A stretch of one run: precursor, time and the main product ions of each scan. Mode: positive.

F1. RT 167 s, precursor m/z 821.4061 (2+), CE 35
812.786 / 999; 682.438 / 690; 804.223 / 521; 1226.505 / 452; 1169.559 / 371; 1133.538 / 326; 1246.641 / 313; 733.643 / 291; 668.334 / 263; 677.090 / 248

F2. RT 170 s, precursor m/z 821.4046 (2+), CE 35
812.682 / 999; 682.504 / 836; 804.556 / 654; 668.487 / 593; 739.051 / 578; 1169.453 / 500; 1226.508 / 499; 1246.666 / 398; 1133.520 / 391; 799.211 / 331

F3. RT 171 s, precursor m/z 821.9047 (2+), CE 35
812.760 / 999; 682.555 / 762; 668.514 / 485; 804.659 / 484; 739.094 / 454; 1226.496 / 361; 1169.542 / 348; 813.553 / 338; 1133.557 / 280; 1246.592 / 278

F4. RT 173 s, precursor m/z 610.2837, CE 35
448.221 / 999; 397.247 / 758; 449.241 / 400; 398.238 / 305; 436.127 / 160; 577.283 / 156; 195.093 / 135; 578.286 / 114; 365.227 / 105; 368.221 / 90

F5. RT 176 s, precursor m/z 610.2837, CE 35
448.256 / 999; 397.277 / 740; 449.255 / 371; 398.297 / 259; 577.279 / 160; 436.241 / 139; 195.112 / 134; 365.261 / 97; 578.294 / 92; 368.190 / 86

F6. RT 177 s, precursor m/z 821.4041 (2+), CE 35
812.726 / 999; 804.269 / 526; 682.243 / 523; 668.555 / 517; 739.089 / 449; 1226.559 / 423; 813.508 / 391; 1169.498 / 320; 682.868 / 295; 1246.592 / 291

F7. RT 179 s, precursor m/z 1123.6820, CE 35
1065.596 / 999; 1105.661 / 238; 994.571 / 82; 1037.635 / 36; 1095.654 / 32; 1066.704 / 27; 863.539 / 22; 898.538 / 16; 1061.713 / 15; 948.686 / 15

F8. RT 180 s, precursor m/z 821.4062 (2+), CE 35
813.181 / 999; 682.556 / 712; 812.388 / 366; 804.410 / 357; 739.072 / 351; 1226.612 / 345; 1133.565 / 324; 668.246 / 322; 1246.601 / 297; 1169.512 / 282

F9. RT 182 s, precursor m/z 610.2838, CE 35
448.216 / 999; 397.238 / 706; 449.235 / 366; 398.268 / 303; 577.298 / 163; 436.099 / 151; 195.074 / 130; 578.282 / 103; 365.230 / 101; 368.212 / 95

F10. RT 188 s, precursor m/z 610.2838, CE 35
448.275 / 999; 397.278 / 724; 449.281 / 258; 398.282 / 226; 577.282 / 164; 436.169 / 147; 195.104 / 129; 368.171 / 97; 365.266 / 94; 578.289 / 76

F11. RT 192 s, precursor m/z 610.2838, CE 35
448.228 / 999; 397.271 / 775; 449.232 / 427; 398.276 / 289; 577.303 / 154; 436.212 / 136; 195.080 / 124; 368.169 / 111; 578.319 / 105; 365.249 / 102

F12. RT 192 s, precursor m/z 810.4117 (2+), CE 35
736.499 / 999; 680.003 / 580; 1164.529 / 193; 788.067 / 180; 722.603 / 176; 666.039 / 143; 1221.538 / 94; 1065.457 / 86; 793.175 / 86; 1165.514 / 80

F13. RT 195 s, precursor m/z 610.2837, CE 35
448.222 / 999; 397.226 / 743; 449.221 / 319; 398.240 / 259; 577.287 / 151; 436.201 / 136; 195.071 / 136; 365.258 / 95; 578.293 / 87; 368.221 / 80

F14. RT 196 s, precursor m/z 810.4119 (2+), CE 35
736.525 / 999; 680.030 / 502; 1164.515 / 205; 788.066 / 159; 722.643 / 138; 666.030 / 137; 1221.554 / 87; 1065.475 / 85; 1165.604 / 69; 793.492 / 59

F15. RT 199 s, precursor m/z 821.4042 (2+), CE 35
812.693 / 999; 682.482 / 870; 668.494 / 728; 804.517 / 666; 1226.499 / 659; 739.053 / 577; 1169.562 / 559; 1246.593 / 484; 799.213 / 411; 1133.555 / 344

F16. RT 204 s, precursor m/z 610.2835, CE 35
448.244 / 999; 397.285 / 734; 449.236 / 416; 398.289 / 299; 577.279 / 142; 195.073 / 134; 436.217 / 129; 578.273 / 118; 365.194 / 95; 368.247 / 95

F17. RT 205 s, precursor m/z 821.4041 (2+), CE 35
682.309 / 999; 812.735 / 980; 804.252 / 962; 739.039 / 816; 668.520 / 769; 1246.574 / 663; 1169.470 / 521; 677.037 / 500; 1226.509 / 495; 725.071 / 490

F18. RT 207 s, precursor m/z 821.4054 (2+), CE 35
813.131 / 999; 668.524 / 989; 804.188 / 942; 682.544 / 885; 812.406 / 675; 1246.617 / 576; 1169.518 / 571; 1226.467 / 556; 739.107 / 508; 690.942 / 453

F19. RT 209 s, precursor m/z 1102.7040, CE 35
666.337 / 999; 665.272 / 654; 1084.520 / 496; 648.362 / 315; 485.303 / 228; 486.354 / 210; 647.284 / 199; 1044.755 / 183; 1044.017 / 134; 607.254 / 98

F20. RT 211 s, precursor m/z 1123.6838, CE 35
1065.629 / 999; 1105.665 / 263; 994.542 / 74; 1037.618 / 36; 1066.669 / 35; 1095.634 / 33; 863.441 / 25; 1061.688 / 17; 948.580 / 16; 898.527 / 15

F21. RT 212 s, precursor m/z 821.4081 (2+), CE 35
804.209 / 999; 813.117 / 780; 668.504 / 683; 1226.558 / 600; 812.414 / 557; 739.070 / 525; 1133.513 / 517; 677.036 / 469; 1169.536 / 462; 682.307 / 450

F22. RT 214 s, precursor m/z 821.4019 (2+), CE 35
812.749 / 999; 668.512 / 456; 1226.505 / 431; 1169.397 / 418; 804.229 / 377; 682.197 / 332; 1246.546 / 306; 682.869 / 276; 1133.571 / 253; 725.092 / 249

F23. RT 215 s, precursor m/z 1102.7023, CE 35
666.367 / 999; 665.206 / 651; 1044.370 / 426; 1084.590 / 413; 648.409 / 328; 893.472 / 195; 647.276 / 176; 486.397 / 116; 485.429 / 105; 1074.437 / 88

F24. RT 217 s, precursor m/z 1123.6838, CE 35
1065.613 / 999; 1105.642 / 238; 994.596 / 72; 1037.677 / 45; 1095.656 / 42; 1066.610 / 40; 863.468 / 25; 898.569 / 19; 1061.669 / 15; 948.632 / 12

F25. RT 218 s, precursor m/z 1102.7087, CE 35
666.331 / 999; 665.282 / 707; 1084.578 / 440; 1044.478 / 345; 648.375 / 331; 647.153 / 166; 486.472 / 116; 485.851 / 114; 892.622 / 94; 607.431 / 77

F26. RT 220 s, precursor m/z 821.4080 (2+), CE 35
813.007 / 999; 682.279 / 835; 668.512 / 740; 804.172 / 579; 1226.499 / 536; 812.354 / 525; 1246.611 / 480; 1169.590 / 474; 1133.566 / 430; 690.970 / 415

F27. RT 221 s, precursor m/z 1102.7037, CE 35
666.324 / 999; 665.368 / 714; 1084.671 / 480; 1044.500 / 266; 648.485 / 245; 647.473 / 243; 607.485 / 160; 485.288 / 143; 486.281 / 127; 892.530 / 126

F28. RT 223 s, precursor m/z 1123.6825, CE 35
1065.632 / 999; 1105.678 / 242; 994.628 / 74; 1095.657 / 41; 1037.633 / 41; 1066.617 / 39; 863.398 / 25; 898.508 / 18; 1061.656 / 16; 1106.783 / 12

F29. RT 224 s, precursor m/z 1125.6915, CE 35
1067.622 / 999; 1066.667 / 513; 1107.662 / 286; 1106.678 / 115; 1065.882 / 88; 995.711 / 53; 996.598 / 52; 1097.643 / 37; 1039.630 / 28; 1038.623 / 26

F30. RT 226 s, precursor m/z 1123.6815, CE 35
1065.619 / 999; 1105.662 / 250; 994.596 / 78; 1037.625 / 41; 1095.638 / 35; 1066.676 / 31; 863.365 / 27; 948.543 / 15; 898.593 / 15; 1061.711 / 12

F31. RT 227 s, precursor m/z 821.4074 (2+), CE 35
812.744 / 999; 804.507 / 595; 682.628 / 550; 668.546 / 422; 1226.542 / 344; 1246.559 / 313; 1169.471 / 300; 725.169 / 280; 739.510 / 264; 1133.491 / 260

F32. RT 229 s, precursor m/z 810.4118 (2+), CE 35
736.542 / 999; 679.996 / 558; 1164.499 / 213; 666.077 / 146; 722.526 / 120; 1221.541 / 92; 1065.474 / 89; 787.910 / 88; 793.405 / 81; 1165.531 / 63

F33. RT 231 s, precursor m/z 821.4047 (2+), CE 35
812.763 / 999; 682.667 / 779; 804.253 / 456; 1226.513 / 438; 739.133 / 436; 669.097 / 390; 1169.420 / 372; 1133.570 / 326; 733.518 / 278; 668.276 / 262

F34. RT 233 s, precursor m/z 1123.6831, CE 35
1065.629 / 999; 1105.658 / 237; 994.657 / 64; 1037.604 / 37; 1066.618 / 34; 1095.716 / 34; 863.611 / 24; 898.619 / 16; 1061.699 / 13; 948.642 / 13

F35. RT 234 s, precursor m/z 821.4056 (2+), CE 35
682.534 / 999; 813.153 / 898; 804.599 / 746; 739.051 / 687; 668.477 / 651; 812.405 / 620; 1226.456 / 508; 677.051 / 439; 725.077 / 433; 733.665 / 427

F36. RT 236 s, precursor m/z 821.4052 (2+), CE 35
682.540 / 999; 739.064 / 608; 813.180 / 595; 804.195 / 525; 1226.553 / 503; 812.403 / 492; 1169.481 / 488; 668.510 / 467; 1246.555 / 420; 799.085 / 363

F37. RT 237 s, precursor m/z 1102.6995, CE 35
666.313 / 999; 665.252 / 665; 1084.575 / 509; 1044.538 / 439; 648.337 / 401; 486.296 / 317; 647.278 / 302; 485.390 / 257; 892.615 / 115; 893.361 / 109

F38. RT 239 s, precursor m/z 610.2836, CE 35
448.240 / 999; 449.235 / 949; 397.256 / 699; 398.264 / 644; 578.296 / 240; 195.088 / 200; 436.218 / 146; 577.296 / 133; 437.307 / 126; 366.247 / 122

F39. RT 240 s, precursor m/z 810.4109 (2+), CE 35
736.533 / 999; 679.986 / 569; 1164.513 / 196; 788.075 / 186; 666.021 / 163; 722.571 / 149; 793.203 / 93; 1221.568 / 84; 1065.454 / 82; 1165.628 / 80

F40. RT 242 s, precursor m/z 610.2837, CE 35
448.285 / 999; 397.278 / 691; 449.263 / 509; 398.285 / 403; 578.304 / 152; 577.307 / 133; 195.112 / 129; 436.230 / 119; 365.251 / 92; 368.219 / 86

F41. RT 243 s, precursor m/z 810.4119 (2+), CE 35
736.532 / 999; 680.006 / 519; 1164.464 / 190; 722.623 / 174; 666.068 / 160; 787.796 / 101; 1221.569 / 93; 793.316 / 90; 1065.394 / 82; 1165.544 / 74

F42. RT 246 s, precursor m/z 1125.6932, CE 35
1067.629 / 999; 1066.577 / 505; 1107.731 / 277; 1106.674 / 97; 996.712 / 58; 1039.689 / 42; 995.670 / 36; 1097.711 / 34; 1096.766 / 23; 864.587 / 19

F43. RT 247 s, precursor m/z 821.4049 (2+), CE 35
812.725 / 999; 804.418 / 714; 682.274 / 614; 668.549 / 519; 1246.578 / 518; 1133.534 / 517; 1169.423 / 412; 1226.509 / 377; 691.077 / 317; 677.091 / 311

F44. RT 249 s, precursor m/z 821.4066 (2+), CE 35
812.771 / 999; 682.593 / 811; 668.547 / 712; 804.175 / 614; 1169.451 / 458; 1226.542 / 450; 799.105 / 421; 1246.615 / 402; 739.138 / 361; 1133.639 / 347

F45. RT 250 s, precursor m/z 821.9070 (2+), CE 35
812.707 / 999; 682.563 / 716; 668.585 / 595; 804.640 / 545; 1169.609 / 370; 813.597 / 354; 1246.612 / 341; 738.789 / 296; 1226.493 / 292; 1133.460 / 268

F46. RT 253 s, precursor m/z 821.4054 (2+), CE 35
812.705 / 999; 739.059 / 537; 1226.530 / 530; 682.282 / 519; 1169.452 / 434; 804.167 / 422; 1246.644 / 392; 677.124 / 328; 1133.566 / 316; 668.330 / 311

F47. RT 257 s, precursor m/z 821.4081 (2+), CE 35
812.669 / 999; 682.239 / 585; 1246.587 / 532; 804.243 / 499; 1226.510 / 468; 799.202 / 406; 739.030 / 401; 1169.463 / 388; 682.880 / 372; 724.945 / 327

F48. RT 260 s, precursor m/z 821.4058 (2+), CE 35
682.519 / 999; 813.140 / 810; 804.228 / 735; 668.498 / 639; 1169.460 / 613; 812.430 / 575; 738.996 / 546; 1226.521 / 538; 1246.666 / 533; 1133.516 / 470

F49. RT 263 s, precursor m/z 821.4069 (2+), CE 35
812.789 / 999; 682.603 / 775; 668.598 / 600; 739.067 / 436; 804.160 / 434; 1226.559 / 377; 1169.482 / 361; 1133.531 / 297; 1246.626 / 286; 733.782 / 272

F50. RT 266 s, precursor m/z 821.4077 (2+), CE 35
812.988 / 999; 668.520 / 994; 804.147 / 937; 682.325 / 837; 799.021 / 718; 1226.563 / 681; 1246.610 / 641; 812.356 / 613; 738.943 / 606; 1133.531 / 563

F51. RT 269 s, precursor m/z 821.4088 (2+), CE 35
682.506 / 999; 813.090 / 923; 804.197 / 722; 739.068 / 592; 1226.505 / 540; 812.415 / 505; 1246.659 / 499; 1169.498 / 442; 733.607 / 415; 668.237 / 405

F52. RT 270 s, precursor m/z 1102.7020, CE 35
666.363 / 999; 665.258 / 720; 1084.701 / 519; 1044.635 / 286; 648.420 / 283; 486.324 / 163; 485.497 / 152; 647.286 / 143; 608.409 / 131; 339.324 / 93

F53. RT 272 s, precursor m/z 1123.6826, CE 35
1065.625 / 999; 1105.656 / 243; 994.577 / 76; 1037.691 / 44; 1066.688 / 41; 1095.628 / 35; 863.477 / 26; 1061.747 / 20; 898.468 / 18; 948.582 / 15

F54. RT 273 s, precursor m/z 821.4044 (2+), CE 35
813.099 / 999; 682.494 / 778; 812.393 / 631; 739.051 / 548; 804.198 / 500; 1226.458 / 428; 1246.637 / 405; 669.014 / 374; 1133.545 / 364; 805.068 / 341

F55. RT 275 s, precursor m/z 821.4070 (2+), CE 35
812.692 / 999; 682.465 / 875; 804.487 / 704; 668.467 / 598; 1169.430 / 465; 1226.544 / 401; 1133.537 / 343; 1246.602 / 320; 799.200 / 279; 1227.623 / 272

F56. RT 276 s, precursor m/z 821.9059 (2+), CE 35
682.517 / 999; 812.715 / 936; 668.595 / 621; 804.224 / 483; 813.553 / 472; 1246.666 / 435; 1226.475 / 401; 739.032 / 368; 677.112 / 360; 1169.512 / 350

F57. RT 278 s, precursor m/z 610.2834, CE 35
448.225 / 999; 397.252 / 709; 449.235 / 491; 398.254 / 385; 577.258 / 162; 436.123 / 156; 195.082 / 145; 578.285 / 134; 365.203 / 104; 368.153 / 92

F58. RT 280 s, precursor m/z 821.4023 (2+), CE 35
812.744 / 999; 804.256 / 654; 682.510 / 597; 1226.498 / 515; 668.389 / 449; 733.606 / 352; 1246.581 / 339; 739.122 / 335; 1169.544 / 310; 724.900 / 255

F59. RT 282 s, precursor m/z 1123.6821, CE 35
1065.620 / 999; 1105.677 / 245; 994.578 / 79; 1037.614 / 39; 1095.634 / 34; 1066.698 / 31; 863.472 / 27; 898.620 / 19; 948.554 / 16; 1061.693 / 14

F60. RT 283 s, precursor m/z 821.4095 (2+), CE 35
812.699 / 999; 682.204 / 433; 1226.494 / 427; 804.692 / 391; 668.527 / 375; 1169.500 / 314; 725.280 / 305; 1246.593 / 305; 733.617 / 246; 1247.691 / 241

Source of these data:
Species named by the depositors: Eucalyptus camaldulensis
Acquired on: LTQ-FT (Thermo Fisher Scientific)
This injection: organism: Eucalyptus camaldulensis; isolate: KDRI2022_SE32_EC0001; tissue: leaf
Data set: Eucalyptus camaldulensis leaf metabolite analysis
Repository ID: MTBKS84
